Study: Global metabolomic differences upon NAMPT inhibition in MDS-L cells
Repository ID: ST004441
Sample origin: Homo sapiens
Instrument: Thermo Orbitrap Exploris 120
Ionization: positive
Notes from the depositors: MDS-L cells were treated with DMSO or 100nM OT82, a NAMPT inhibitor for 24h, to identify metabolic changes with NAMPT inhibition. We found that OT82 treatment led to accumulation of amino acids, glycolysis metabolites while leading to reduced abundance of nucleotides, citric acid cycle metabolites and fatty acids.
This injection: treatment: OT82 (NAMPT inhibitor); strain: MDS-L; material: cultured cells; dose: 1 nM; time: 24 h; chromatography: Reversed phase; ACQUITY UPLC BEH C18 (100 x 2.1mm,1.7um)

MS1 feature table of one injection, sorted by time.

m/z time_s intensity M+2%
646.571 40 3.4e5 -
416.733 40 3.4e5 -
502.632 40 3.4e5 -
626.538 40 3.3e5 -
844.444 40 3.2e5 -
720.490 40 3.2e5 -
612.561 40 3.2e5 -
598.661 40 3.1e5 -
684.497 40 3.1e5 -
706.526 40 3.1e5 -
602.576 40 3.0e5 -
704.529 40 2.9e5 -
750.508 40 2.9e5 -
191.040 40 2.9e5 -
510.621 40 2.9e5 -
378.777 40 2.9e5 -
670.520 40 2.9e5 -
656.620 40 2.8e5 -
694.546 40 2.8e5 -
866.426 40 2.8e5 -
568.579 40 2.7e5 -
740.458 40 2.7e5 -
746.514 40 2.7e5 -
554.602 40 2.6e5 -
592.606 40 2.6e5 -
358.774 40 2.5e5 -
528.656 40 2.5e5 -
452.662 40 2.4e5 -
276.836 40 2.4e5 -
636.588 40 2.2e5 -
534.647 40 2.2e5 -
578.629 40 2.1e5 -
320.771 40 1.9e5 -
766.482 40 1.9e5 -
586.615 40 1.9e5 -
320.818 40 1.9e5 -
560.591 40 1.8e5 -
496.644 40 1.8e5 -
860.416 40 1.8e5 -
634.638 40 1.7e5 -
686.558 40 1.6e5 -
858.420 40 1.6e5 -
288.769 40 1.6e5 -
406.683 40 1.5e5 -
762.488 40 1.5e5 -
300.816 40 1.5e5 -
840.449 40 1.4e5 -
143.988 40 1.4e5 -
154.880 40 1.3e5 -
169.058 40 3.8e5 -
120.066 40 3.1e5 -
205.068 40 2.9e5 -
578.676 40 2.5e5 -
658.617 40 2.3e5 -
90.055 40 2.1e5 -
476.689 40 2.0e5 -
596.664 40 1.9e5 -
654.624 40 1.5e5 -
542.700 40 1.5e5 -
333.965 40 2.5e5 -
311.983 40 1.9e5 -
716.576 40 1.6e5 -
381.079 41 5.1e5 -
543.023 41 4.4e5 -
600.982 41 2.6e5 -
138.053 41 2.5e5 -
323.012 41 2.0e5 -
102.055 41 1.8e5 -
370.052 41 5.0e5 -
518.721 41 4.1e5 -
152.071 41 2.9e5 -
540.029 41 2.5e5 -
316.212 41 2.0e5 -
326.014 41 1.4e5 -
498.736 41 1.1e5 -
450.032 41 5.1e5 -
483.647 41 5.0e5 -
121.040 41 4.4e5 -
187.058 41 4.2e5 -
176.055 41 4.2e5 -
176.066 41 4.2e5 -
480.747 41 4.1e5 -
247.167 41 3.9e5 -
275.110 41 3.8e5 -
351.243 41 3.7e5 -
200.975 41 3.6e5 -
174.014 41 3.4e5 -
200.907 41 2.7e5 -
72.081 41 2.7e5 -
405.524 41 2.7e5 -
828.256 41 2.5e5 -
158.154 41 2.5e5 -
434.032 41 2.4e5 -
424.785 41 2.3e5 -
494.742 41 2.2e5 -
156.077 41 1.9e5 -
476.736 41 1.6e5 -
319.136 41 1.6e5 -
440.777 41 1.4e5 -
496.721 41 1.3e5 -
404.800 41 1.3e5 -
636.635 41 1.3e5 -
422.788 42 4.0e5 -
438.780 42 3.3e5 -
124.938 42 3.1e5 -
268.894 42 3.0e5 -
520.765 42 2.9e5 -
336.840 42 2.9e5 -
540.703 42 2.8e5 -
349.183 42 2.3e5 -
542.747 42 2.2e5 -
195.003 42 2.2e5 -
166.934 42 1.9e5 -
182.902 42 1.8e5 -
462.759 42 1.8e5 -
600.706 42 1.7e5 -
484.789 42 1.6e5 -
658.665 42 1.6e5 -
544.744 42 1.5e5 -
498.718 42 1.4e5 -
440.825 42 1.2e5 -
638.680 42 1.2e5 -
240.925 42 5.1e5 -
358.821 42 4.6e5 -
240.860 42 4.0e5 -
482.744 42 4.0e5 -
436.783 42 3.4e5 -
502.825 42 3.3e5 -
244.896 42 3.2e5 -
300.863 42 3.2e5 -
576.679 42 3.1e5 -
140.011 42 2.8e5 -
416.780 42 2.5e5 -
538.706 42 2.2e5 -
398.840 42 2.1e5 -
520.718 42 2.0e5 -
360.819 42 1.9e5 -
522.762 42 1.9e5 -
420.822 42 1.8e5 -
524.807 42 1.8e5 -
582.766 42 1.8e5 -
580.721 42 1.5e5 -
116.995 42 1.4e5 -
484.741 42 1.4e5 -
602.703 42 1.4e5 -
640.724 42 1.3e5 -
534.695 42 1.2e5 -
718.620 42 1.1e5 -
114.092 42 9.8e4 -
264.911 42 9.5e4 -
290.876 42 9.3e4 -
364.829 42 3.8e5 -
516.724 42 3.7e5 -
378.824 42 2.3e5 -
498.783 42 2.1e5 -
306.871 42 2.0e5 -
660.662 42 1.7e5 -
380.821 42 1.5e5 -
474.739 42 1.5e5 -
662.706 42 1.3e5 -
500.780 42 1.3e5 -
426.830 42 1.1e5 -
476.689 42 9.5e4 -
332.798 42 9.4e4 -
556.677 42 8.7e4 -
720.617 42 8.0e4 -
496.738 42 2.2e5 -
574.682 42 2.1e5 -
578.724 42 2.0e5 -
600.658 42 1.7e5 -
418.777 42 1.6e5 -
532.698 42 1.1e5 -
614.635 42 1.1e5 -
556.742 42 9.8e4 -
114.055 42 8.2e4 -
602.656 42 7.0e4 -
390.757 42 6.0e4 -
776.579 42 6.0e4 -
340.782 42 5.8e4 -
314.792 42 5.2e4 -
260.870 42 4.8e4 -
74.096 43 3.5e5 -
144.066 43 1.2e5 -
158.096 43 8.9e4 -
187.126 43 7.5e4 -
718.573 43 7.4e4 -
199.180 43 7.3e4 -
716.623 43 6.2e4 -
904.446 43 5.5e4 -
288.769 43 4.8e4 -
660.614 43 7.6e4 -
616.632 43 7.5e4 -
632.641 43 7.4e4 -
654.623 43 1.0e5 -
638.632 43 6.8e4 -
676.636 43 5.3e4 -
174.128 43 9.9e4 -
520.670 43 7.4e4 -
118.050 43 6.1e4 -
906.444 43 6.0e4 -
650.613 43 5.3e4 -
406.683 43 4.3e4 -
175.090 44 9.0e4 -
334.748 44 6.9e4 -
320.771 44 6.7e4 -
452.662 44 6.0e4 -
114.893 44 4.5e4 -
386.761 44 4.5e4 -
496.688 44 3.4e4 -
171.149 44 2.4e5 -
780.445 44 1.2e5 -
842.446 44 1.1e5 -
704.529 44 1.1e5 -
694.546 44 9.8e4 -
334.795 44 9.6e4 -
708.523 44 9.1e4 -
502.632 44 8.0e4 -
438.732 44 8.0e4 -
746.513 44 7.4e4 -
694.594 44 6.6e4 -
113.071 44 6.4e4 -
796.419 44 5.9e4 -
157.013 44 5.8e4 -
812.508 44 5.7e4 -
846.487 44 5.3e4 -
868.422 44 5.2e4 -
740.459 44 5.1e4 -
492.698 44 4.5e4 -
882.399 44 4.2e4 -
608.615 44 4.0e4 -
604.573 44 2.6e5 -
552.605 44 1.8e5 -
782.443 44 1.3e5 -
622.544 44 1.3e5 -
620.547 44 1.0e5 -
650.565 44 9.4e4 -
602.576 44 9.2e4 -
726.481 44 9.0e4 -
680.503 44 8.0e4 -
866.426 44 8.0e4 -
846.440 44 8.0e4 -
724.484 44 7.9e4 -
798.417 44 6.9e4 -
586.615 44 6.8e4 -
784.488 44 6.6e4 -
560.637 44 6.4e4 -
610.612 44 6.4e4 -
448.715 44 6.3e4 -
202.856 44 6.2e4 -
556.643 44 6.1e4 -
652.562 44 5.4e4 -
612.638 44 5.4e4 -
154.880 44 4.3e4 -
444.720 44 4.2e4 -
762.488 44 3.6e4 -
662.531 44 1.2e5 -
784.440 44 1.2e5 -
544.617 44 1.1e5 -
844.443 44 1.1e5 -
392.754 44 1.0e5 -
624.541 44 9.3e4 -
722.487 44 8.3e4 -
752.505 44 7.4e4 -
612.561 44 7.4e4 -
496.644 44 7.2e4 -
786.437 44 7.2e4 -
510.621 44 6.8e4 -
810.511 44 6.5e4 -
808.514 44 6.4e4 -
712.582 44 6.4e4 -
418.730 44 6.0e4 -
264.014 44 5.8e4 -
678.505 44 5.3e4 -
177.025 44 5.3e4 -
684.497 44 4.6e4 -
848.437 44 4.6e4 -
660.535 44 4.0e4 -
562.588 45 1.3e5 -
668.523 45 1.3e5 -
706.526 45 1.1e5 -
578.629 45 7.8e4 -
626.538 45 7.0e4 -
670.520 45 6.8e4 -
568.579 45 6.7e4 -
644.573 45 5.8e4 -
538.982 45 5.3e4 -
728.479 45 3.6e4 -
606.570 45 3.6e5 -
664.528 45 2.2e5 -
610.564 45 1.9e5 -
508.624 45 1.5e5 -
566.582 45 1.3e5 -
748.510 45 1.2e5 -
750.508 45 1.1e5 -
686.558 45 8.9e4 -
682.499 45 8.2e4 -
864.430 45 7.4e4 -
766.482 45 5.8e4 -
738.461 45 5.7e4 -
560.591 45 5.5e4 -
800.414 45 5.5e4 -
764.485 45 5.4e4 -
554.602 45 4.4e4 -
462.645 45 3.3e4 -
628.599 45 1.4e5 -
786.485 45 6.1e4 -
710.520 45 5.8e4 -
552.653 45 5.2e4 -
732.550 45 4.9e4 -
348.761 45 3.8e4 -
129.055 46 5.5e4 -
114.066 46 3.4e4 -
178.993 46 4.9e4 -
290.803 46 4.9e4 -
192.159 46 4.6e4 -
217.034 46 3.9e4 -
384.691 46 3.5e4 -
582.718 46 3.2e4 -
110.060 46 5.8e4 -
324.735 46 5.1e4 -
266.776 46 4.1e4 -
333.965 46 4.0e4 -
558.739 46 3.8e4 -
642.721 47 4.1e4 -
720.665 47 2.8e4 -
640.724 47 5.4e4 -
543.023 47 4.0e4 -
80.050 47 3.7e4 -
84.045 47 2.0e5 -
524.807 47 9.1e4 -
560.783 47 7.3e4 -
644.766 47 6.0e4 -
311.983 47 4.4e4 -
104.071 47 4.3e4 -
702.725 47 3.3e4 -
502.825 47 3.0e5 -
485.065 47 1.6e5 -
622.784 47 1.4e5 -
398.840 47 1.2e5 -
323.012 47 9.0e4 -
268.821 47 5.9e4 -
102.092 47 5.3e4 -
326.014 47 5.1e4 -
764.725 47 4.6e4 -
605.024 47 4.4e4 -
120.066 47 4.1e4 -
518.799 47 3.8e4 -
352.803 47 3.4e4 -
240.925 48 4.7e5 -
204.123 48 3.2e5 -
170.081 48 2.5e5 -
480.843 48 2.3e5 -
307.083 48 2.2e5 -
360.884 48 2.0e5 -
600.802 48 1.8e5 -
458.861 48 1.2e5 -
157.026 48 1.0e5 -
338.902 48 8.0e4 -
742.743 48 7.3e4 -
202.180 48 7.2e4 -
152.071 48 5.8e4 -
126.022 48 5.3e4 -
720.761 48 5.2e4 -
272.862 48 5.2e4 -
698.779 48 5.1e4 -
119.090 48 5.0e4 -
261.037 48 4.1e4 -
496.817 48 3.9e4 -
360.150 48 3.4e4 -
512.780 48 3.4e4 -
676.797 48 3.3e4 -
638.758 48 2.9e4 -
145.026 48 2.9e4 -
168.066 48 2.9e4 -
352.055 48 2.3e5 -
100.989 48 1.6e5 -
349.118 48 1.2e5 -
291.907 48 1.2e5 -
450.032 48 1.1e5 -
198.087 48 1.1e5 -
76.039 48 1.1e5 -
144.982 48 1.0e5 -
108.081 48 7.6e4 -
472.014 48 6.3e4 -
613.160 48 5.7e4 -
578.820 48 5.7e4 -
146.980 48 4.9e4 -
72.081 48 3.9e4 -
162.076 48 3.9e4 -
101.060 48 3.9e4 -
241.155 48 3.5e4 -
556.838 48 3.4e4 -
490.798 48 3.1e4 -
99.989 48 2.9e4 -
616.776 48 2.9e4 -
150.058 48 4.4e5 -
121.040 48 1.1e5 -
88.076 48 8.3e4 -
218.139 48 5.9e4 -
370.839 48 5.5e4 -
